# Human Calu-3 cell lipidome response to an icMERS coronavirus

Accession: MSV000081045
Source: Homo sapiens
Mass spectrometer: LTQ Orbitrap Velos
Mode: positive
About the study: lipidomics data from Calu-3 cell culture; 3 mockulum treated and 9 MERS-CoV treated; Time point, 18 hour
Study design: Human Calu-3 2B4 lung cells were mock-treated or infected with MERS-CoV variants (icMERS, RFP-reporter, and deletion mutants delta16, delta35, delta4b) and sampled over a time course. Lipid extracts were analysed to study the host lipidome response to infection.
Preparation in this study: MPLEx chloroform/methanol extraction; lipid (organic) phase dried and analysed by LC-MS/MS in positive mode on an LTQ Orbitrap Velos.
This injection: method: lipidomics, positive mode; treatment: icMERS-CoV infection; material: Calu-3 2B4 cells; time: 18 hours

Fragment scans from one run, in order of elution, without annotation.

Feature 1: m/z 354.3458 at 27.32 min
336.3008:100 337.2882:76 102.9602:74 175.0469:49 319.3296:43 266.9952:24 265.3144:8 282.3019:7 326.3305:6 338.3974:6 294.2512:5 111.1043:5 194.1975:5 312.2194:5 310.2996:5 308.3142:4 301.3036:4 299.2203:4 300.2844:4 309.3542:4 166.1547:4 109.0788:3 239.2326:3 266.2206:3 280.2476:3 116.1046:3 269.0900:3 195.1518:3

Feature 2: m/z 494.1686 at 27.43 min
476.4255:100 475.4202:44 431.4011:28 477.3914:24 449.5407:15 255.3011:14 422.3859:13 436.3641:12 434.3023:12 409.2219:11 438.3593:11 256.2732:10 467.4887:9 340.4038:8 339.3822:7 411.8317:7 433.6531:7 419.3350:7 185.2253:7 457.5601:7 402.4533:6 405.3772:6 458.4166:6 448.5256:6 459.5189:6 435.3474:6 452.5468:6 353.3196:5

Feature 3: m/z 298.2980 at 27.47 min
281.2589:100 263.2576:51 280.2551:19 262.2700:10 261.2397:4 213.1796:2 185.1303:2 242.2103:2 228.2764:2 150.0900:2 171.0794:2 199.2196:2

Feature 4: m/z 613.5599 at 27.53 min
596.5037:100 502.4254:38 595.5608:18 475.5175:10 501.4354:9 356.2328:9 553.2341:9 358.2116:8 318.3019:8 528.4407:6 555.5187:6 357.0980:6 597.5110:6 554.4443:5 599.4365:4 529.5280:4 419.4844:4 359.1103:3 353.3187:3 571.2416:3 539.4105:3 537.5355:3 519.4814:3 407.2328:3 257.2188:3 536.5994:3 577.7662:3 569.4316:3

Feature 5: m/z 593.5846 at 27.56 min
510.3665:100 128.9527:19 376.2595:14 168.9406:8 110.0717:7 335.7951:7 489.6949:7 283.0728:6 311.8098:6 257.7814:6 577.2059:5 98.0777:5

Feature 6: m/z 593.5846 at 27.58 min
510.4046:100 297.2600:51 298.2630:30 296.2522:29 575.5168:16 376.2723:7 576.4860:6 509.5000:4 468.3462:3 535.4753:3 280.2487:3 492.4751:2 533.3809:2

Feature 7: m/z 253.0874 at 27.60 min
235.2243:100 195.0243:57 210.9507:56 59.0682:30 192.9489:27 236.2612:23 196.1595:16 207.1897:12 137.1278:7 151.1143:7 138.0829:7 175.0666:6 123.0853:6 218.2276:6 178.1382:4 95.0640:4 109.0659:4 179.2285:4 139.1506:4 156.1471:3 113.1058:3 111.1244:3 169.1139:3 225.2119:3 165.1112:3 99.0355:3 81.0633:3 194.0370:2

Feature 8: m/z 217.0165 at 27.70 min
157.0235:100 173.1176:59 199.1302:55 155.0642:41 175.1613:25 189.1356:14 175.8897:13 155.8619:8 200.2328:7 111.0023:6 157.9902:6 161.0811:5 129.1023:4 134.9896:3 123.0843:3 133.1031:3 109.0532:3 147.1172:3 116.9635:2 159.0541:2

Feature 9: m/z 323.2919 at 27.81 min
113.0592:100 123.1163:72 323.2902:72 109.1007:65 137.1320:58 151.1476:49 95.0848:38 123.0799:35 305.2823:34 277.2878:34 137.0956:32 155.1062:32 127.0748:31 151.1112:26 165.1631:25 141.0906:25 165.1266:23 97.1005:22 179.1427:21 179.1786:21 111.1161:20 183.1371:19 169.1217:18 221.1892:17 193.1945:16 193.1579:15 109.0643:15 197.1527:15

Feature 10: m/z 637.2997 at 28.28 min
581.2398:100 637.3013:94 525.1771:24 393.0844:8 449.1483:2

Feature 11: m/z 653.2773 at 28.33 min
597.2174:100 653.2791:76 541.1547:34 329.0959:8 409.0617:7 385.1580:4

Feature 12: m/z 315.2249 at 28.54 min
297.3212:100 117.0465:17 259.0957:16 243.2719:14 273.1256:13 296.3596:12 298.1756:11 217.2610:10 269.1029:10 189.0284:8 241.1817:8 255.2730:8 187.1432:8 231.1196:7 193.1777:7 257.1284:6 203.2604:5 146.8187:5 177.1248:5 213.1402:5 271.2595:5 287.3160:4 247.0426:3 230.0233:3 212.2011:3 285.1402:3 233.0183:3 191.2077:3

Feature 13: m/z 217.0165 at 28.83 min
157.0722:100 199.1863:65 173.1589:48 155.0559:35 175.1239:23 176.0811:9 161.0831:8 147.1250:8 114.0814:6 157.9650:6 189.1068:5 115.0699:5 198.1319:3 200.1646:3 159.1528:3 111.1214:3 135.1111:3 88.9911:2

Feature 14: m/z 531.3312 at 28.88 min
513.4617:100 514.4873:18 471.2851:13 496.2544:12 473.3514:11 487.4347:10 495.4663:9 459.4477:9 522.3995:8 447.0742:8 250.1164:7 475.3803:6 217.0083:6 455.2588:6 486.4658:5 515.4858:5 235.1128:5 360.9308:5 446.2845:5 384.1460:5 427.1692:5 391.2996:5 433.3568:5 409.4232:4 512.5577:4 488.3034:4 485.5265:4 441.5093:4

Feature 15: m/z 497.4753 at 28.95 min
439.4240:100 421.4140:64 364.0153:32 128.9529:26 336.0187:15 422.3983:13 365.0168:13 409.0254:9 179.7845:9 467.2894:9 109.1012:9 367.1765:9 90.0240:9 352.3535:8

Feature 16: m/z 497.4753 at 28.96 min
439.4548:100 479.4500:17 437.2665:8 480.4644:8 412.0193:5 461.6811:4 440.1245:4 441.3438:4 489.3849:3 213.1230:3 415.2054:3 462.4619:2 442.3885:2 311.3105:2 385.3079:2 453.3998:2 283.2938:2

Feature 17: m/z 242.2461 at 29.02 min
225.1903:100 224.1062:96 206.2129:21 88.1079:19 200.1917:19 102.0923:18 182.1086:16 207.1530:12 157.0545:12 172.1829:8 142.1755:7 116.0964:7 128.1097:6 225.9591:6 201.1288:6 197.0787:6 138.1400:6 184.9660:6 154.0872:5 178.2008:5 114.1094:5 109.0195:5 198.1674:5 186.0680:5 125.0140:5 163.1865:5 158.1726:4 184.0697:4

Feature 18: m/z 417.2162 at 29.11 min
361.2007:100 363.2152:13 375.2604:10 319.1482:7 305.2147:5 362.0636:3

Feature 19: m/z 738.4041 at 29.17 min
548.2756:100 549.3209:20 720.4695:11 532.1634:6 457.3364:5 213.1140:5 282.2349:4 331.0611:3 721.5242:3 530.2913:3 653.0209:3 680.6458:2 723.4756:2 695.4193:2

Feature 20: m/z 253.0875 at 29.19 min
235.1764:100 195.0154:64 210.9979:54 236.1526:33 192.9637:30 59.0264:28 196.1247:18 207.1071:13 138.0996:9 137.0247:8 169.0782:7 177.0043:7 218.2453:6 151.0823:5 178.1169:5 225.2258:5 128.9227:4 183.2144:4 165.1499:4 179.0882:4 139.0631:4 181.2108:4 152.0295:3 125.0715:3 123.0618:3 210.1626:3 109.0839:3 175.1441:3

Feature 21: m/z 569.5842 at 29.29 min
285.2969:100 286.3001:50 284.2936:48 164.9198:10 128.9530:5 331.1305:3 206.9767:3 215.9434:3 189.0596:3 531.8403:3 133.0798:2 239.0473:2

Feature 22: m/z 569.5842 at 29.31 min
285.3116:100 284.3289:52 286.2948:51

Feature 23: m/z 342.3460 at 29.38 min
324.3246:100 282.3142:93 300.3242:8 298.3087:4 97.1004:2 325.9841:2

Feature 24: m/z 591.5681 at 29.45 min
307.2736:100 308.2844:65 306.3506:46 591.5701:40 573.5752:31 574.5259:20 533.4659:7 531.5859:6 507.1631:6 510.3482:5 284.3232:5 548.3730:5 559.6021:4 556.4617:4 575.4031:4 309.2887:4 506.1739:3 555.5396:3 503.5823:3 529.6694:3 532.5028:3 547.1669:2 517.5485:2 429.3672:2 581.1523:2 549.4684:2 534.3707:2

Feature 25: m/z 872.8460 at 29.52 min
687.6971:100 855.5931:24 589.4902:20 854.5971:12 787.2646:10 813.5279:7 814.9230:7 828.2567:6 811.5142:5 829.0122:5 788.1846:4 590.0997:4 851.4948:4 688.6313:4 607.6453:4 816.3206:3 680.9288:3 765.6026:3 788.8276:3 790.7415:3 701.6889:3 744.7050:3 686.6865:3 341.2840:3 716.7778:3 590.7059:3 818.7908:2 775.5523:2

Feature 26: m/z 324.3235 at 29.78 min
306.2930:100 268.3298:76 254.3150:69 265.2896:66 170.1084:58 307.2926:55 240.2865:53 156.0714:48 212.2043:45 184.0855:42 198.1917:41 142.0758:38 226.1574:35 122.9407:32 282.2725:25 137.0380:19 266.3194:19 289.3053:18 96.9821:14 111.0872:14 308.2420:12 149.1574:12 138.1053:12 128.0461:12 238.2328:12 151.1424:12 185.0210:11 207.1110:11

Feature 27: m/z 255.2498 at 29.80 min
238.2037:100 220.1767:56 237.2140:43 219.1700:21 195.0871:6 149.1538:4 123.0655:4 199.2140:4 114.0934:3 150.1808:3 164.1194:3 171.2018:3 128.1536:2 157.1115:2 185.1699:2 142.1022:2 143.1141:2 184.2214:2 115.0924:2

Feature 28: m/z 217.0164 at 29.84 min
157.0358:100 199.0580:69 173.1068:65 155.0502:36 161.1707:17 175.0176:16 157.9295:15 135.0568:10 175.9854:9 129.0253:8 121.1071:8 147.1464:6 115.1009:5 199.9818:5 111.0178:5 198.2031:4 189.1134:3 159.0993:3 174.0282:2 133.0746:2

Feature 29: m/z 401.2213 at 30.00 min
345.1605:100 401.2265:51 383.2992:13 346.1875:7 311.2972:4 300.3717:3 384.3367:3 365.2935:3 289.1032:3 382.4608:2

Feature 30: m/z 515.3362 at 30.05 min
459.2636:100 441.2533:35 403.2010:19 128.9525:4 347.1399:4 497.3121:3 385.1877:3 164.9189:2
